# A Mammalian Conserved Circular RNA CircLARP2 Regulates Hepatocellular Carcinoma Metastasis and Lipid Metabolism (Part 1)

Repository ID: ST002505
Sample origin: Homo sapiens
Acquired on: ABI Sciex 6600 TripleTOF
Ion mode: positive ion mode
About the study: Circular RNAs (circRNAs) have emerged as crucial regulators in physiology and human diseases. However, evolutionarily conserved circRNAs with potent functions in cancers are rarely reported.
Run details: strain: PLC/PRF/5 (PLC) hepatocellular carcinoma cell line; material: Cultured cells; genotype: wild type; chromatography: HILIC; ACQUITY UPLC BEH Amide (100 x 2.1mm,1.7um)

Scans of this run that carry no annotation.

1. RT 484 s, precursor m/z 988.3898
peak 473.182 / 3
peak 473.228 / 1
peak 484.269 / 3
peak 484.312 / 1
peak 561.092 / 1
peak 804.304 / 1
peak 879.299 / 1
peak 985.225 / 1
peak 985.287 / 1
peak 985.335 / 3
peak 985.375 / 1
peak 988.390 / 100

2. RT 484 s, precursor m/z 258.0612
peak 60.083 / 12
peak 71.070 / 4
peak 86.093 / 15
peak 98.980 / 5
peak 104.106 / 100
peak 125.001 / 31
peak 166.074 / 7
peak 184.066 / 8

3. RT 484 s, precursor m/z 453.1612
peak 65.037 / 19
peak 70.064 / 38
peak 85.036 / 19
peak 98.064 / 19
peak 120.043 / 100
peak 122.016 / 19
peak 122.026 / 19
peak 131.048 / 38
peak 142.049 / 38
peak 177.020 / 19
peak 177.037 / 56
peak 223.080 / 19
peak 231.029 / 38
peak 241.076 / 19
peak 253.080 / 19
peak 271.090 / 19
peak 289.045 / 19
peak 298.047 / 19
peak 316.125 / 38
peak 435.090 / 19
peak 435.327 / 19
peak 436.055 / 19

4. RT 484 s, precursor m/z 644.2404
peak 70.068 / 5
peak 136.072 / 5
peak 169.088 / 5
peak 180.058 / 5
peak 180.092 / 100
peak 316.170 / 5
peak 329.189 / 5
peak 388.101 / 5
peak 459.276 / 5
peak 545.957 / 5
peak 642.315 / 5
peak 644.243 / 10

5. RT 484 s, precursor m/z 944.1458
peak 70.064 / 2
peak 330.054 / 4
peak 330.084 / 4
peak 335.064 / 4
peak 335.087 / 9
peak 335.102 / 7
peak 341.089 / 2
peak 419.138 / 2
peak 419.150 / 4
peak 428.020 / 4
peak 428.043 / 4
peak 437.132 / 9
peak 437.153 / 12
peak 517.116 / 15
peak 517.158 / 2
peak 535.101 / 4
peak 535.120 / 2
peak 535.146 / 5
peak 644.314 / 2
peak 762.094 / 2
peak 809.060 / 2
peak 846.136 / 4
peak 885.439 / 2
peak 895.372 / 2
peak 926.083 / 4
peak 926.155 / 5
peak 926.198 / 2
peak 941.183 / 2
peak 941.235 / 2
peak 944.148 / 100

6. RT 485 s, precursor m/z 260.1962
peak 58.067 / 5
peak 69.033 / 5
peak 70.028 / 5
peak 72.043 / 9
peak 84.079 / 100
peak 85.025 / 5
peak 97.027 / 5
peak 98.986 / 14
peak 98.991 / 5
peak 100.076 / 88
peak 104.103 / 14
peak 106.117 / 5
peak 109.021 / 5
peak 112.108 / 5
peak 114.067 / 9
peak 127.040 / 9
peak 136.924 / 5
peak 144.105 / 44
peak 171.154 / 14
peak 200.913 / 5

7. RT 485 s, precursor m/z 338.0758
peak 60.080 / 4
peak 86.097 / 14
peak 98.983 / 4
peak 104.103 / 100
peak 120.009 / 4
peak 125.000 / 9
peak 155.012 / 3
peak 166.071 / 4
peak 181.019 / 3
peak 184.070 / 22
peak 240.904 / 4
peak 258.108 / 4

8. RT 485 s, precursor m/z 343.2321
peak 58.062 / 67
peak 58.066 / 67
peak 70.063 / 67
peak 84.043 / 33
peak 84.082 / 67
peak 86.057 / 33
peak 98.058 / 33
peak 100.072 / 67
peak 104.106 / 33
peak 120.967 / 33
peak 128.070 / 100
peak 156.053 / 33
peak 176.081 / 33
peak 190.045 / 33
peak 221.122 / 33
peak 240.221 / 33
peak 246.114 / 33
peak 262.886 / 67
peak 263.133 / 67
peak 263.160 / 100
peak 266.139 / 33

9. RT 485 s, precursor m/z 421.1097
peak 96.042 / 14
peak 97.025 / 14
peak 100.026 / 14
peak 100.107 / 7
peak 112.051 / 63
peak 116.017 / 7
peak 140.008 / 7
peak 162.021 / 7
peak 165.109 / 7
peak 174.052 / 7
peak 179.043 / 7
peak 192.083 / 45
peak 193.056 / 28
peak 209.107 / 21
peak 210.080 / 7
peak 212.019 / 7
peak 230.053 / 7
peak 234.080 / 21
peak 235.020 / 7
peak 251.105 / 7
peak 260.110 / 72
peak 269.042 / 7
peak 269.076 / 7
peak 276.073 / 7
peak 288.098 / 100
peak 305.134 / 7
peak 306.109 / 14
peak 306.126 / 7
peak 341.141 / 14
peak 356.066 / 14
peak 375.220 / 14
peak 386.066 / 14
peak 386.080 / 21
peak 404.066 / 34
peak 404.089 / 38
peak 421.111 / 28

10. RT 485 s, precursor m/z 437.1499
peak 70.063 / 8
peak 116.078 / 23
peak 130.086 / 15
peak 131.044 / 15
peak 136.057 / 15
peak 136.090 / 8
peak 152.052 / 8
peak 155.047 / 15
peak 155.052 / 8
peak 157.110 / 15
peak 166.087 / 8
peak 172.063 / 8
peak 177.037 / 15
peak 184.085 / 15
peak 204.028 / 8
peak 205.057 / 8
peak 209.004 / 8
peak 209.018 / 15
peak 213.121 / 8
peak 213.134 / 8
peak 225.133 / 8
peak 233.053 / 8
peak 233.084 / 8
peak 240.906 / 23
peak 248.055 / 8
peak 258.047 / 8
peak 259.107 / 15
peak 259.120 / 15
peak 261.133 / 8
peak 330.061 / 8
peak 334.077 / 8
peak 335.076 / 15
peak 335.110 / 8
peak 385.997 / 8
peak 419.135 / 8
peak 437.144 / 100

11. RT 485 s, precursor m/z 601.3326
peak 70.061 / 12
peak 86.091 / 6
peak 175.120 / 6
peak 195.103 / 12
peak 195.123 / 6
peak 213.123 / 29
peak 310.191 / 23
peak 357.181 / 6
peak 375.174 / 6
peak 407.233 / 100
peak 504.233 / 6
peak 504.287 / 29

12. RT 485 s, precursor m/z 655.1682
peak 97.025 / 20
peak 112.050 / 20
peak 136.061 / 80
peak 152.059 / 60
peak 152.067 / 20
peak 234.056 / 20
peak 241.074 / 40
peak 306.042 / 20
peak 330.054 / 40
peak 348.095 / 20
peak 364.063 / 20
peak 376.059 / 20
peak 386.049 / 20
peak 397.077 / 40
peak 409.087 / 20
peak 451.080 / 40
peak 451.095 / 60
peak 500.030 / 20
peak 500.055 / 20
peak 505.136 / 40
peak 508.002 / 40
peak 508.978 / 20
peak 509.016 / 20
peak 524.025 / 20
peak 524.064 / 20
peak 526.086 / 40
peak 526.112 / 40
peak 562.108 / 20
peak 580.019 / 20
peak 580.117 / 80
peak 580.144 / 60
peak 580.178 / 20
peak 601.326 / 40
peak 617.107 / 20
peak 655.174 / 100

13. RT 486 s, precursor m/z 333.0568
peak 43.016 / 5
peak 69.033 / 5
peak 78.030 / 10
peak 80.050 / 16
peak 80.972 / 5
peak 83.046 / 5
peak 84.040 / 10
peak 84.084 / 10
peak 97.023 / 16
peak 98.977 / 5
peak 101.013 / 5
peak 106.027 / 10
peak 111.044 / 5
peak 115.034 / 5
peak 123.051 / 80
peak 124.056 / 5
peak 126.048 / 5
peak 127.043 / 5
peak 136.061 / 100
peak 136.931 / 10
peak 137.054 / 5
peak 137.064 / 5
peak 139.042 / 10
peak 161.053 / 5
peak 171.064 / 5
peak 176.047 / 5
peak 199.072 / 5
peak 216.030 / 5
peak 232.089 / 5
peak 234.917 / 5

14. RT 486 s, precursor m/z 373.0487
peak 70.064 / 50
peak 97.030 / 50
peak 100.073 / 50
peak 126.045 / 50
peak 134.040 / 50
peak 161.080 / 100
peak 161.094 / 50
peak 162.067 / 50
peak 245.144 / 100
peak 275.077 / 50
peak 343.233 / 50
peak 355.017 / 50
peak 355.051 / 50

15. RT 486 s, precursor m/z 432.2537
peak 89.061 / 100
peak 129.092 / 50
peak 133.084 / 100
peak 175.114 / 50
peak 184.068 / 50
peak 387.196 / 50
peak 396.226 / 50
peak 414.218 / 50
peak 414.253 / 50
peak 415.214 / 50
peak 415.246 / 50

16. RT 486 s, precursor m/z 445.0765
peak 97.030 / 8
peak 130.086 / 8
peak 136.059 / 17
peak 147.101 / 8
peak 152.048 / 25
peak 152.067 / 8
peak 153.057 / 41
peak 188.038 / 8
peak 200.051 / 100
peak 213.025 / 8
peak 238.068 / 8
peak 240.040 / 17
peak 242.059 / 25
peak 248.906 / 8
peak 256.073 / 8
peak 264.081 / 8
peak 266.051 / 17
peak 266.076 / 8
peak 267.031 / 8
peak 284.050 / 17
peak 284.062 / 8
peak 284.088 / 8
peak 296.056 / 8
peak 340.995 / 8
peak 373.222 / 8
peak 382.039 / 17
peak 400.036 / 25
peak 400.059 / 17
peak 428.086 / 8
peak 429.040 / 8

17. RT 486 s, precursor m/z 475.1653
peak 70.064 / 75
peak 84.043 / 50
peak 96.044 / 25
peak 102.051 / 50
peak 167.077 / 25
peak 168.067 / 25
peak 182.076 / 25
peak 185.089 / 100
peak 195.066 / 25
peak 196.051 / 25
peak 213.090 / 75
peak 227.109 / 50
peak 231.045 / 25
peak 245.056 / 25
peak 245.074 / 75
peak 263.091 / 25
peak 342.112 / 25
peak 342.133 / 50
peak 360.148 / 50
peak 377.060 / 25
peak 395.080 / 25
peak 395.099 / 25
peak 440.125 / 25

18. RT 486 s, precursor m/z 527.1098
peak 70.064 / 50
peak 72.079 / 50
peak 137.066 / 50
peak 177.026 / 50
peak 206.048 / 50
peak 220.026 / 50
peak 222.046 / 100
peak 231.048 / 50
peak 235.010 / 50
peak 277.022 / 50
peak 305.025 / 50
peak 398.074 / 100
peak 412.033 / 100
peak 452.065 / 100
peak 452.077 / 50

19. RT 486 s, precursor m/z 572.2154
peak 70.061 / 33
peak 184.078 / 33
peak 184.089 / 33
peak 185.099 / 33
peak 213.088 / 33
peak 342.120 / 33
peak 360.134 / 100
peak 360.161 / 33
peak 443.066 / 33
peak 452.080 / 33
peak 475.164 / 33

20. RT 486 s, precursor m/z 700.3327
peak 86.097 / 20
peak 104.047 / 20
peak 157.129 / 20
peak 181.093 / 20
peak 431.194 / 20
peak 624.820 / 20
peak 660.266 / 20
peak 683.295 / 20
peak 700.341 / 100

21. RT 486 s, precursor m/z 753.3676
peak 70.067 / 100
peak 86.096 / 100
peak 337.186 / 100
peak 399.118 / 100
peak 574.266 / 100
peak 679.315 / 100
peak 718.372 / 100
peak 753.363 / 100

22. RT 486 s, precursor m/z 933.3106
peak 70.064 / 8
peak 426.019 / 8
peak 427.124 / 8
peak 528.919 / 8
peak 528.949 / 8
peak 529.977 / 8
peak 544.277 / 8
peak 924.500 / 8
peak 933.297 / 100

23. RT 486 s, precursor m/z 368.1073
peak 70.067 / 67
peak 84.039 / 67
peak 88.038 / 100
peak 105.106 / 33
peak 110.074 / 67
peak 130.049 / 67
peak 130.060 / 33
peak 136.072 / 33
peak 152.038 / 33
peak 156.067 / 33
peak 156.093 / 33
peak 189.064 / 33
peak 213.062 / 33
peak 217.066 / 33
peak 278.047 / 33
peak 332.135 / 33
peak 357.236 / 33
peak 357.252 / 33

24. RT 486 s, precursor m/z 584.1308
peak 86.089 / 17
peak 97.024 / 34
peak 107.986 / 17
peak 145.056 / 17
peak 170.045 / 17
peak 177.026 / 17
peak 204.034 / 17
peak 205.013 / 17
peak 211.018 / 17
peak 227.060 / 17
peak 231.030 / 34
peak 235.012 / 34
peak 261.044 / 17
peak 277.015 / 17
peak 277.050 / 34
peak 305.023 / 51
peak 305.045 / 34
peak 333.081 / 17
peak 352.039 / 17
peak 355.056 / 17
peak 355.080 / 17
peak 380.037 / 17
peak 380.059 / 67
peak 404.998 / 17
peak 406.079 / 17
peak 434.044 / 17
peak 434.076 / 17
peak 437.079 / 34
peak 455.076 / 51
peak 455.099 / 84
peak 455.117 / 17
peak 509.113 / 67
peak 584.131 / 100

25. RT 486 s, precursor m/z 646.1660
peak 70.063 / 46
peak 72.079 / 31
peak 177.033 / 31
peak 177.046 / 15
peak 179.041 / 15
peak 211.020 / 31
peak 211.063 / 15
peak 231.041 / 31
peak 231.054 / 31
peak 256.077 / 31
peak 274.094 / 46
peak 305.084 / 15
peak 355.064 / 77
peak 397.068 / 46
peak 397.096 / 46
peak 421.096 / 77
peak 433.081 / 31
peak 433.104 / 31
peak 450.006 / 31
peak 463.115 / 31
peak 481.097 / 89
peak 481.122 / 62
peak 484.123 / 100
peak 484.141 / 31
peak 499.090 / 31
peak 499.115 / 31
peak 517.141 / 31
peak 526.102 / 31
peak 526.128 / 46
peak 535.097 / 31
peak 535.149 / 31
peak 562.130 / 31
peak 592.153 / 46
peak 592.180 / 31
peak 610.134 / 62
peak 610.172 / 46

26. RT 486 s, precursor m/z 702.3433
peak 70.063 / 50
peak 72.083 / 100
peak 200.127 / 50
peak 575.749 / 50
peak 586.293 / 50
peak 586.317 / 50
peak 635.820 / 50
peak 652.278 / 50

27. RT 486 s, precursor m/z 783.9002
peak 70.063 / 25
peak 86.095 / 25
peak 212.101 / 25
peak 353.192 / 25
peak 357.164 / 25
peak 357.207 / 25
peak 437.241 / 25
peak 661.397 / 50
peak 666.680 / 25
peak 669.386 / 25
peak 685.394 / 25
peak 693.918 / 25
peak 698.438 / 25
peak 698.895 / 50
peak 698.936 / 25
peak 699.396 / 25
peak 707.387 / 25
peak 707.428 / 25
peak 707.858 / 25
peak 708.378 / 25
peak 708.411 / 50
peak 718.387 / 50
peak 718.700 / 25
peak 723.863 / 25
peak 783.901 / 100

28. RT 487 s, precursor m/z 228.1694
peak 42.030 / 33
peak 55.053 / 33
peak 59.061 / 100
peak 70.064 / 33
peak 70.071 / 33
peak 72.077 / 100
peak 84.083 / 33
peak 93.071 / 33
peak 96.058 / 33
peak 157.096 / 33
peak 168.059 / 33
peak 169.085 / 33

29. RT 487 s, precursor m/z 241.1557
peak 58.061 / 11
peak 70.062 / 11
peak 74.005 / 100
peak 74.025 / 66
peak 81.067 / 11
peak 92.011 / 11
peak 98.981 / 21
peak 120.012 / 59
peak 122.025 / 32
peak 136.969 / 11
peak 136.975 / 11
peak 151.983 / 21
peak 166.071 / 11

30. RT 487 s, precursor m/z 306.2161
peak 97.023 / 100
peak 99.044 / 100

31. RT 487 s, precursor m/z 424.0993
peak 84.040 / 14
peak 97.025 / 57
peak 116.014 / 14
peak 129.056 / 14
peak 130.043 / 14
peak 156.005 / 28
peak 162.021 / 28
peak 174.015 / 14
peak 186.020 / 14
peak 192.034 / 71
peak 212.089 / 14
peak 212.122 / 14
peak 214.015 / 28
peak 231.043 / 14
peak 232.019 / 14
peak 241.019 / 43
peak 241.034 / 28
peak 259.039 / 100
peak 260.019 / 57
peak 277.038 / 28
peak 277.048 / 28
peak 295.051 / 14
peak 295.075 / 14
peak 331.055 / 14
peak 349.053 / 28
peak 349.079 / 14
peak 361.074 / 14

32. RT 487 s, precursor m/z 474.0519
peak 70.067 / 50
peak 136.059 / 25
peak 182.076 / 50
peak 243.019 / 25
peak 245.164 / 25
peak 309.069 / 25
peak 376.043 / 25
peak 376.084 / 50
peak 394.078 / 100

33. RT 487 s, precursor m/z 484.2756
peak 84.080 / 3
peak 177.029 / 1
peak 231.046 / 1
peak 235.023 / 1
peak 351.238 / 4
peak 355.067 / 1
peak 369.245 / 1
peak 482.758 / 1
peak 484.278 / 100

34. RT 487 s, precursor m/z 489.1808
peak 70.068 / 20
peak 86.095 / 10
peak 130.047 / 20
peak 147.111 / 10
peak 181.095 / 10
peak 199.096 / 10
peak 199.122 / 10
peak 209.081 / 10
peak 213.078 / 10
peak 227.096 / 10
peak 231.050 / 20
peak 241.089 / 10
peak 245.072 / 41
peak 259.086 / 10
peak 264.036 / 10
peak 351.217 / 10
peak 351.251 / 20
peak 356.146 / 20
peak 360.127 / 10
peak 369.250 / 10
peak 484.275 / 100

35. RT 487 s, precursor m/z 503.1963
peak 70.064 / 16
peak 97.027 / 100
peak 98.033 / 70
peak 98.981 / 8
peak 102.051 / 16
peak 129.094 / 8
peak 199.096 / 8
peak 199.118 / 8
peak 209.085 / 8
peak 209.097 / 8
peak 227.062 / 8
peak 227.086 / 8
peak 227.111 / 8
peak 228.061 / 16
peak 228.076 / 16
peak 241.067 / 8
peak 258.063 / 8
peak 258.912 / 24
peak 258.926 / 16
peak 259.084 / 8
peak 259.915 / 8
peak 308.035 / 8
peak 342.104 / 8
peak 458.082 / 8
peak 485.965 / 8

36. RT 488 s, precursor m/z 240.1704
peak 58.066 / 100
peak 95.060 / 50
peak 128.106 / 100

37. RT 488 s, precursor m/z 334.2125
peak 76.045 / 50
peak 84.046 / 100
peak 98.980 / 25
peak 130.049 / 50
peak 132.010 / 50
peak 142.047 / 50
peak 146.058 / 25
peak 148.067 / 25
peak 167.081 / 25
peak 188.063 / 50
peak 306.215 / 100

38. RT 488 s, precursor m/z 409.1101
peak 70.066 / 34
peak 84.040 / 17
peak 84.053 / 67
peak 97.031 / 17
peak 130.044 / 17
peak 134.028 / 17
peak 134.072 / 17
peak 136.089 / 34
peak 151.105 / 34
peak 180.071 / 17
peak 181.048 / 17
peak 195.111 / 17
peak 197.105 / 100
peak 217.080 / 17
peak 217.093 / 17
peak 222.082 / 17
peak 231.046 / 34
peak 239.099 / 17
peak 239.112 / 17
peak 245.065 / 17
peak 247.016 / 17
peak 254.152 / 17
peak 278.055 / 17
peak 288.057 / 67
peak 296.056 / 17
peak 392.092 / 17

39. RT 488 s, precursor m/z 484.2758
peak 84.083 / 3
peak 177.029 / 1
peak 231.037 / 1
peak 231.050 / 1
peak 351.246 / 5
peak 355.072 / 1
peak 369.253 / 1
peak 484.281 / 100

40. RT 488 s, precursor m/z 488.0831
peak 97.031 / 33
peak 98.025 / 17
peak 169.134 / 17
peak 222.908 / 17
peak 231.048 / 17
peak 231.071 / 17
peak 243.041 / 17
peak 243.050 / 17
peak 259.064 / 33
peak 262.133 / 17
peak 327.056 / 17
peak 357.077 / 17
peak 359.058 / 17
peak 390.069 / 17
peak 443.069 / 33
peak 443.084 / 17
peak 484.250 / 17
peak 484.293 / 50
peak 485.271 / 100
peak 485.296 / 50
